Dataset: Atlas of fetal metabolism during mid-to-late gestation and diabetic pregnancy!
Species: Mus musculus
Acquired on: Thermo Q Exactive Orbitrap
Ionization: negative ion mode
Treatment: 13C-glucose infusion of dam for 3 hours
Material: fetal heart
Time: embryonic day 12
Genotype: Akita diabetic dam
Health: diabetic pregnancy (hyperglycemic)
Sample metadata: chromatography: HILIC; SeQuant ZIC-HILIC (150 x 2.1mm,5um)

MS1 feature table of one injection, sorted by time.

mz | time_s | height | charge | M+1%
184.9669 | 201 | 5.3e4 | - | -
186.0395 | 201 | 3.8e4 | - | -
390.9684 | 201 | 3.1e4 | - | -
223.0752 | 201 | 2.9e4 | - | -
188.0341 | 201 | 2.4e4 | - | -
166.9563 | 201 | 2.0e4 | - | -
154.0133 | 204 | 1.2e5 | - | -
182.9547 | 204 | 7.9e4 | - | -
163.0704 | 204 | 7.7e4 | - | -
218.0939 | 204 | 4.9e4 | - | -
266.0890 | 204 | 4.4e4 | - | -
182.0449 | 204 | 4.1e4 | - | -
180.0291 | 204 | 2.6e4 | - | -
122.0468 | 204 | 2.0e4 | - | -
428.0908 | 204 | 1.7e4 | - | -
485.1991 | 204 | 1.6e4 | - | -
198.0035 | 207 | 7.4e4 | - | -
218.0684 | 207 | 5.7e4 | - | -
128.0090 | 207 | 3.2e4 | - | -
212.0014 | 207 | 3.1e4 | - | -
162.0671 | 207 | 2.2e4 | - | -
372.1420 | 207 | 2.1e4 | - | -
219.1003 | 207 | 2.1e4 | - | -
132.0111 | 207 | 2.1e4 | - | -
410.0414 | 207 | 1.7e4 | - | -
239.0919 | 207 | 1.6e4 | - | -
259.0138 | 211 | 8.6e4 | - | -
139.0136 | 211 | 8.5e4 | - | -
114.0546 | 211 | 6.5e4 | - | -
137.9393 | 211 | 3.2e4 | - | -
456.2345 | 211 | 2.8e4 | - | -
256.0933 | 211 | 2.5e4 | - | -
200.0919 | 211 | 2.0e4 | - | -
244.1297 | 211 | 1.7e4 | - | -
221.0812 | 211 | 1.4e4 | - | -
429.1903 | 214 | 1.0e5 | - | -
90.0175 | 214 | 9.2e4 | - | -
121.0119 | 214 | 6.9e4 | - | -
218.0917 | 214 | 5.7e4 | - | -
218.1394 | 214 | 5.4e4 | - | -
146.0809 | 214 | 4.3e4 | - | -
459.1951 | 214 | 2.4e4 | - | -
445.1991 | 214 | 2.2e4 | - | -
218.0886 | 214 | 1.9e4 | - | -
197.9569 | 214 | 1.9e4 | - | -
138.9402 | 214 | 1.7e4 | - | -
240.0847 | 217 | 2.2e5 | 1 | 11
462.1908 | 217 | 1.7e5 | 1 | 21
322.0765 | 217 | 8.8e4 | - | -
400.0536 | 217 | 8.6e4 | 1 | 16
198.9533 | 217 | 7.3e4 | - | -
144.0289 | 217 | 4.3e4 | - | -
163.0171 | 217 | 3.5e4 | - | -
451.1725 | 217 | 3.4e4 | - | -
215.0667 | 217 | 3.3e4 | - | -
114.0185 | 217 | 2.4e4 | - | -
256.0588 | 217 | 2.4e4 | - | -
399.0571 | 217 | 2.3e4 | - | -
321.0801 | 217 | 2.3e4 | - | -
299.0894 | 217 | 2.0e4 | - | -
231.0410 | 217 | 1.8e4 | - | -
344.1110 | 217 | 1.6e4 | - | -
407.1462 | 217 | 1.5e4 | - | -
143.0113 | 217 | 1.3e4 | - | -
121.0142 | 220 | 2.3e5 | - | -
194.0484 | 220 | 1.2e5 | - | -
124.9996 | 220 | 6.0e4 | - | -
88.0391 | 220 | 5.7e4 | - | -
258.9205 | 220 | 5.5e4 | - | -
221.0294 | 220 | 5.0e4 | - | -
218.1137 | 220 | 4.9e4 | - | -
253.0859 | 220 | 4.4e4 | - | -
165.0292 | 220 | 4.0e4 | - | -
163.0264 | 220 | 2.6e4 | - | -
202.0715 | 220 | 2.5e4 | - | -
133.0598 | 220 | 2.1e4 | - | -
166.0605 | 220 | 2.0e4 | - | -
283.1183 | 220 | 1.6e4 | - | -
392.0680 | 223 | 9.9e4 | - | -
71.0125 | 223 | 8.6e4 | - | -
276.9312 | 223 | 4.6e4 | - | -
145.0597 | 223 | 3.4e4 | - | -
298.9130 | 223 | 3.3e4 | - | -
165.0548 | 223 | 2.7e4 | - | -
518.2168 | 223 | 2.4e4 | - | -
361.1610 | 223 | 2.4e4 | - | -
294.0742 | 223 | 2.2e4 | - | -
440.1398 | 223 | 2.2e4 | - | -
155.0338 | 223 | 1.6e4 | - | -
197.0575 | 223 | 1.5e4 | - | -
110.9744 | 227 | 1.9e5 | - | -
208.1181 | 227 | 1.6e5 | - | -
164.0012 | 227 | 1.4e5 | - | -
157.0494 | 227 | 8.7e4 | - | -
182.9555 | 227 | 7.4e4 | - | -
256.1551 | 227 | 6.0e4 | - | -
262.0667 | 227 | 4.3e4 | - | -
330.0860 | 227 | 3.6e4 | - | -
220.9354 | 227 | 3.1e4 | - | -
479.1229 | 227 | 2.8e4 | - | -
140.9768 | 227 | 2.6e4 | - | -
109.0394 | 227 | 2.5e4 | - | -
180.0404 | 227 | 2.4e4 | - | -
184.9533 | 227 | 2.3e4 | - | -
272.0183 | 227 | 2.2e4 | - | -
245.1390 | 227 | 1.8e4 | - | -
301.1191 | 227 | 1.6e4 | - | -
142.0497 | 230 | 2.3e5 | 1 | 11
181.0262 | 230 | 1.4e5 | - | -
281.0985 | 230 | 1.3e5 | - | -
385.1280 | 230 | 1.0e5 | - | -
112.0502 | 230 | 8.9e4 | - | -
182.9553 | 230 | 8.2e4 | - | -
339.9824 | 230 | 3.4e4 | - | -
187.9989 | 230 | 3.2e4 | - | -
400.1370 | 230 | 3.1e4 | - | -
336.8980 | 230 | 3.1e4 | - | -
189.0031 | 230 | 2.8e4 | - | -
191.0744 | 230 | 2.8e4 | - | -
214.9873 | 230 | 2.1e4 | - | -
85.0030 | 230 | 1.8e4 | - | -
168.0490 | 233 | 1.7e5 | - | -
402.1530 | 233 | 2.7e4 | - | -
100.0027 | 233 | 2.6e4 | - | -
332.1440 | 233 | 2.4e4 | - | -
170.0197 | 233 | 2.1e4 | - | -
251.0782 | 233 | 1.9e4 | - | -
232.9241 | 233 | 1.9e4 | - | -
271.0585 | 233 | 1.6e4 | - | -
470.0078 | 233 | 1.6e4 | - | -
217.0710 | 233 | 1.5e4 | - | -
216.0869 | 236 | 9.8e4 | - | -
175.0602 | 236 | 6.2e4 | - | -
179.0106 | 236 | 6.2e4 | - | -
326.1239 | 236 | 4.8e4 | - | -
193.0812 | 236 | 4.7e4 | - | -
289.1400 | 236 | 2.0e4 | - | -
234.0976 | 236 | 1.7e4 | - | -
415.1383 | 236 | 1.6e4 | - | -
190.0711 | 240 | 2.1e5 | - | -
139.9976 | 240 | 1.0e5 | - | -
182.9375 | 240 | 9.5e4 | - | -
184.9671 | 240 | 5.4e4 | - | -
462.1725 | 240 | 4.4e4 | - | -
164.0489 | 240 | 3.1e4 | - | -
379.1716 | 240 | 2.7e4 | - | -
377.1050 | 240 | 2.5e4 | - | -
235.0716 | 243 | 6.3e4 | - | -
177.0758 | 243 | 5.5e4 | - | -
147.0439 | 243 | 5.4e4 | - | -
338.0363 | 243 | 4.1e4 | - | -
296.0995 | 243 | 3.5e4 | - | -
177.9925 | 243 | 2.9e4 | - | -
169.0859 | 243 | 2.8e4 | - | -
164.0635 | 243 | 2.6e4 | - | -
454.1491 | 243 | 2.2e4 | - | -
189.0295 | 243 | 1.9e4 | - | -
165.0741 | 246 | 2.2e5 | 1 | 18
148.0602 | 246 | 1.9e5 | - | -
327.0231 | 246 | 1.4e5 | - | -
84.9499 | 246 | 1.2e5 | - | -
302.0644 | 246 | 9.4e4 | - | -
292.1398 | 246 | 7.0e4 | 1 | 29
271.0392 | 246 | 6.6e4 | - | -
410.0869 | 246 | 5.6e4 | 1 | 43
150.0218 | 246 | 5.1e4 | - | -
103.0501 | 246 | 5.0e4 | - | -
199.0379 | 246 | 4.9e4 | - | -
178.0428 | 246 | 4.2e4 | - | -
301.1400 | 246 | 4.1e4 | - | -
180.0327 | 246 | 3.7e4 | - | -
182.9741 | 246 | 3.2e4 | - | -
298.1597 | 246 | 3.0e4 | - | -
120.0653 | 246 | 3.0e4 | - | -
389.1052 | 246 | 2.9e4 | - | -
103.0423 | 246 | 2.8e4 | - | -
397.1276 | 246 | 2.3e4 | - | -
329.0390 | 246 | 2.2e4 | - | -
167.0339 | 246 | 1.9e4 | - | -
503.2174 | 246 | 1.7e4 | - | -
277.1836 | 246 | 1.6e4 | - | -
371.0336 | 249 | 2.0e5 | 1 | 22
215.1280 | 249 | 2.0e5 | 1 | 14
206.0458 | 249 | 1.3e5 | - | -
112.0219 | 249 | 6.2e4 | - | -
92.0279 | 249 | 5.6e4 | - | -
422.0868 | 249 | 5.6e4 | - | -
238.0433 | 249 | 5.3e4 | - | -
329.0202 | 249 | 5.0e4 | - | -
107.0595 | 249 | 5.0e4 | - | -
448.1751 | 249 | 4.7e4 | - | -
317.0165 | 249 | 4.6e4 | - | -
460.1751 | 249 | 4.0e4 | - | -
120.9929 | 249 | 3.6e4 | - | -
188.9384 | 249 | 3.1e4 | - | -
135.0487 | 249 | 2.9e4 | - | -
404.1304 | 249 | 2.9e4 | - | -
305.0874 | 249 | 2.7e4 | - | -
265.0438 | 249 | 2.6e4 | - | -
421.1679 | 249 | 2.4e4 | - | -
198.0147 | 249 | 2.3e4 | - | -
110.0346 | 249 | 2.2e4 | - | -
266.0102 | 249 | 2.1e4 | - | -
239.0393 | 252 | 2.2e5 | - | -
92.0425 | 252 | 2.1e5 | - | -
183.0417 | 252 | 2.0e5 | - | -
250.0362 | 252 | 1.1e5 | - | -
243.0616 | 252 | 1.1e5 | 1 | 18
79.9556 | 252 | 8.2e4 | - | -
279.1253 | 252 | 6.8e4 | - | -
350.1086 | 252 | 6.5e4 | - | -
121.0246 | 252 | 6.0e4 | - | -
199.9988 | 252 | 5.9e4 | - | -
377.1414 | 252 | 5.6e4 | - | -
408.1405 | 252 | 5.3e4 | - | -
261.0214 | 252 | 4.2e4 | - | -
355.0972 | 252 | 3.1e4 | - | -
166.0457 | 252 | 2.9e4 | - | -
179.0550 | 252 | 2.7e4 | - | -
310.1293 | 252 | 2.7e4 | - | -
300.1449 | 252 | 2.7e4 | - | -
230.9856 | 252 | 2.6e4 | - | -
179.0163 | 252 | 2.6e4 | - | -
375.1589 | 252 | 2.4e4 | - | -
280.0586 | 252 | 2.3e4 | - | -
203.0317 | 252 | 2.1e4 | - | -
238.0132 | 252 | 1.9e4 | - | -
126.0183 | 252 | 1.9e4 | - | -
260.1288 | 252 | 1.6e4 | - | -
91.0386 | 256 | 2.7e5 | - | -
89.0452 | 256 | 2.0e5 | - | -
245.0773 | 256 | 1.9e5 | 1 | 12
90.0226 | 256 | 4.5e4 | - | -
174.0397 | 256 | 4.2e4 | - | -
110.0234 | 256 | 4.0e4 | - | -
201.0568 | 256 | 3.9e4 | - | -
290.0288 | 256 | 3.2e4 | - | -
94.9893 | 256 | 3.1e4 | - | -
162.0760 | 256 | 3.1e4 | - | -
103.0270 | 256 | 3.0e4 | - | -
300.1239 | 256 | 2.9e4 | - | -
177.9894 | 256 | 2.8e4 | - | -
166.0475 | 256 | 2.2e4 | - | -
199.0272 | 256 | 2.1e4 | - | -
120.0441 | 256 | 2.0e4 | - | -
233.0831 | 259 | 1.4e5 | 1 | 17
164.0342 | 259 | 8.9e4 | - | -
125.0231 | 259 | 7.5e4 | - | -
122.9662 | 259 | 6.6e4 | - | -
178.0249 | 259 | 6.0e4 | - | -
236.0932 | 259 | 4.7e4 | - | -
161.0642 | 259 | 4.7e4 | - | -
126.0296 | 259 | 3.7e4 | - | -
232.0867 | 259 | 3.5e4 | - | -
359.1243 | 259 | 3.4e4 | - | -
328.0449 | 259 | 3.2e4 | - | -
177.0214 | 259 | 2.8e4 | - | -
263.0937 | 259 | 2.4e4 | - | -
279.0386 | 259 | 2.2e4 | - | -
204.0505 | 259 | 1.8e4 | - | -
297.2429 | 259 | 1.7e4 | - | -
89.0345 | 262 | 2.6e5 | 1 | 9
170.9958 | 262 | 1.9e5 | - | -
89.0283 | 262 | 1.8e5 | - | -
288.9855 | 262 | 9.3e4 | - | -
92.0451 | 262 | 8.4e4 | - | -
137.0231 | 262 | 7.2e4 | - | -
154.0245 | 262 | 6.2e4 | - | -
157.0120 | 262 | 4.4e4 | - | -
193.0497 | 262 | 3.7e4 | - | -
474.1903 | 262 | 3.1e4 | - | -
115.0194 | 262 | 2.7e4 | - | -
287.9894 | 262 | 2.4e4 | - | -
439.0740 | 262 | 2.2e4 | - | -
205.0244 | 262 | 2.1e4 | - | -
244.1185 | 262 | 1.9e4 | - | -
386.1811 | 262 | 1.8e4 | - | -
173.9564 | 262 | 1.7e4 | - | -
142.0860 | 262 | 1.7e4 | - | -
317.1242 | 262 | 1.6e4 | - | -
186.0445 | 265 | 2.7e5 | 1 | 21
221.0114 | 265 | 2.6e5 | - | -
89.0460 | 265 | 2.6e5 | - | -
92.0427 | 265 | 2.3e5 | - | -
89.0113 | 265 | 2.3e5 | - | -
172.0604 | 265 | 1.8e5 | - | -
89.0168 | 265 | 1.8e5 | - | -
189.0544 | 265 | 1.4e5 | - | -
224.0216 | 265 | 1.4e5 | - | -
92.0095 | 265 | 1.3e5 | - | -
226.0826 | 265 | 1.1e5 | - | -
193.0611 | 265 | 7.8e4 | - | -
222.0149 | 265 | 7.3e4 | - | -
223.0386 | 265 | 6.5e4 | - | -
182.8972 | 265 | 6.1e4 | - | -
270.9752 | 265 | 3.9e4 | - | -
223.0183 | 265 | 3.5e4 | - | -
291.9957 | 265 | 2.9e4 | - | -
210.0434 | 265 | 2.9e4 | - | -
288.0575 | 265 | 2.5e4 | - | -
346.1184 | 265 | 2.4e4 | - | -
241.1075 | 265 | 1.6e4 | - | -
162.0218 | 268 | 2.0e5 | - | -
172.9568 | 268 | 1.7e5 | - | -
155.0337 | 268 | 8.9e4 | - | -
219.0766 | 268 | 8.5e4 | - | -
174.0761 | 268 | 7.3e4 | - | -
130.1019 | 268 | 6.2e4 | - | -
112.9597 | 268 | 5.7e4 | - | -
130.0708 | 268 | 5.1e4 | - | -
243.1231 | 268 | 4.2e4 | - | -
213.1125 | 268 | 3.8e4 | - | -
159.0287 | 268 | 3.8e4 | - | -
149.0546 | 268 | 3.7e4 | - | -
286.0903 | 268 | 3.0e4 | - | -
343.0630 | 268 | 2.6e4 | - | -
304.0521 | 268 | 1.9e4 | - | -
267.0506 | 268 | 1.9e4 | - | -
145.0129 | 268 | 1.6e4 | - | -
270.1014 | 271 | 1.5e5 | - | -
92.0362 | 271 | 1.1e5 | - | -
176.0455 | 271 | 8.8e4 | - | -
193.0708 | 271 | 7.3e4 | - | -
118.0496 | 271 | 4.3e4 | - | -
92.0454 | 271 | 4.3e4 | - | -
154.9461 | 271 | 3.3e4 | - | -
166.0604 | 271 | 3.0e4 | - | -
166.0284 | 271 | 2.9e4 | - | -
182.9454 | 271 | 2.8e4 | - | -
160.9482 | 271 | 2.0e4 | - | -
130.1249 | 271 | 1.8e4 | - | -
229.0927 | 271 | 1.8e4 | - | -
141.0908 | 271 | 1.8e4 | - | -
245.1025 | 271 | 1.6e4 | - | -
160.0967 | 275 | 2.6e5 | 1 | 8
103.0136 | 275 | 1.8e5 | - | -
204.0868 | 275 | 1.8e5 | - | -
116.0339 | 275 | 1.7e5 | - | -
207.0765 | 275 | 1.4e5 | - | -
89.0287 | 275 | 1.2e5 | - | -
348.0905 | 275 | 1.2e5 | - | -
144.9742 | 275 | 7.8e4 | - | -
92.0366 | 275 | 7.6e4 | - | -
171.0036 | 275 | 5.2e4 | - | -
124.0060 | 275 | 4.1e4 | - | -
396.0710 | 275 | 3.9e4 | - | -
142.9948 | 275 | 3.8e4 | - | -
151.9801 | 275 | 3.2e4 | - | -
78.9941 | 275 | 3.1e4 | - | -
166.0305 | 275 | 3.1e4 | - | -
184.9314 | 275 | 3.1e4 | - | -
248.0568 | 275 | 2.7e4 | - | -
409.1131 | 275 | 2.4e4 | - | -
182.9777 | 275 | 2.3e4 | - | -
467.2233 | 275 | 2.3e4 | - | -
223.0100 | 275 | 2.2e4 | - | -
144.0443 | 275 | 2.2e4 | - | -
224.0919 | 275 | 1.7e4 | - | -
227.0862 | 275 | 1.4e4 | - | -
158.1174 | 278 | 2.2e5 | 1 | 11
161.0443 | 278 | 2.1e5 | 1 | 8
264.1085 | 278 | 2.0e5 | 1 | 11
237.0910 | 278 | 1.5e5 | - | -
197.0211 | 278 | 8.8e4 | - | -
130.0805 | 278 | 3.9e4 | - | -
173.9831 | 278 | 3.8e4 | - | -
231.1231 | 278 | 2.8e4 | - | -
301.9997 | 278 | 2.2e4 | - | -
325.9669 | 278 | 2.0e4 | - | -
306.0575 | 281 | 1.2e5 | 1 | 16
220.1183 | 281 | 5.2e4 | - | -
92.0363 | 281 | 4.9e4 | - | -
184.0970 | 281 | 3.8e4 | - | -
302.0351 | 281 | 3.4e4 | - | -
208.0719 | 281 | 3.2e4 | - | -
363.0897 | 281 | 3.2e4 | - | -
156.9878 | 281 | 3.1e4 | - | -
308.0724 | 281 | 3.0e4 | - | -
339.1223 | 281 | 1.7e4 | - | -
291.0400 | 281 | 1.2e4 | - | -
119.0337 | 284 | 2.2e5 | - | -
220.0922 | 284 | 1.2e5 | 1 | 11
444.1978 | 284 | 4.1e4 | - | -
213.0118 | 284 | 3.5e4 | - | -
150.0160 | 284 | 1.9e4 | - | -
247.0025 | 284 | 1.7e4 | - | -
245.1388 | 284 | 1.7e4 | - | -
143.9901 | 284 | 1.4e4 | - | -
328.0991 | 288 | 1.6e5 | - | -
280.0782 | 288 | 1.3e5 | 1 | 22
236.9793 | 288 | 9.5e4 | - | -
101.9795 | 288 | 6.4e4 | - | -
300.1196 | 288 | 6.3e4 | - | -
265.1038 | 288 | 4.6e4 | - | -
283.0883 | 288 | 4.5e4 | - | -
161.0920 | 288 | 4.1e4 | - | -
205.0820 | 288 | 3.9e4 | - | -
130.1041 | 288 | 3.7e4 | - | -
162.9388 | 288 | 3.5e4 | - | -
350.0809 | 288 | 3.5e4 | - | -
